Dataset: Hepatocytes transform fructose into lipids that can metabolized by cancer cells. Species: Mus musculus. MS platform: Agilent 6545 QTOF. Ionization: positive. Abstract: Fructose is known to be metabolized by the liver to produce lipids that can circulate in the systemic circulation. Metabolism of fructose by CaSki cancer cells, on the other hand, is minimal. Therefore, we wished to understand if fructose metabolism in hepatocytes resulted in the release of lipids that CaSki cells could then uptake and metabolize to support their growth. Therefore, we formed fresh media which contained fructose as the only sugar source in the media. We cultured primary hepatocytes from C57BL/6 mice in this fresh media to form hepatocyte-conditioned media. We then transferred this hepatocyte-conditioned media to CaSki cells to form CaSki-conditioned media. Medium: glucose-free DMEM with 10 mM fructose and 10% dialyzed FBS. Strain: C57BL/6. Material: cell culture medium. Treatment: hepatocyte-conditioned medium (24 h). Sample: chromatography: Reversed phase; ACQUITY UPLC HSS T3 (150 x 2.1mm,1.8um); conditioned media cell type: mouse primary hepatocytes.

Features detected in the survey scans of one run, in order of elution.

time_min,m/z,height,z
0.64,521.3,3.0e2,-
0.66,1650.6,2.8e2,-
0.66,214.9,4.5e2,-
0.66,804.5,3.9e2,-
0.66,672.4,3.0e2,-
0.74,588.8,3.1e2,-
0.75,716.4,3.6e2,-
0.79,892.5,2.7e2,-
0.80,487.4,4.4e2,-
0.80,1452.7,4.3e2,-
0.80,1650.6,2.6e2,-
0.82,1672.6,3.8e2,-
0.90,848.5,3.6e2,-
0.95,1518.6,2.4e2,-
1.00,764.8,3.2e2,-
1.05,1452.7,3.4e2,-
1.05,242.9,4.3e2,-
1.05,588.8,4.2e2,-
1.08,1342.7,2.3e2,-
1.09,786.8,2.9e2,-
1.09,1166.7,2.8e2,-
1.10,487.4,4.3e2,-
1.10,1650.6,2.8e2,-
1.12,412.9,3.7e2,-
1.14,390.9,3.5e2,-
1.15,892.5,3.0e2,-
1.17,566.8,3.3e2,-
1.17,214.9,3.3e2,-
1.18,848.5,3.4e2,-
1.18,716.4,2.9e2,-
1.21,892.5,2.9e2,-
1.26,804.5,3.9e2,-
1.28,322.1,4.4e2,-
1.30,1347.2,4.3e2,-
1.32,174.1,5.5e2,-
1.32,251.1,5.0e2,-
1.32,157.1,3.8e2,-
1.33,210.1,4.7e2,-
1.33,344.2,4.5e2,-
1.33,180.1,4.5e2,-
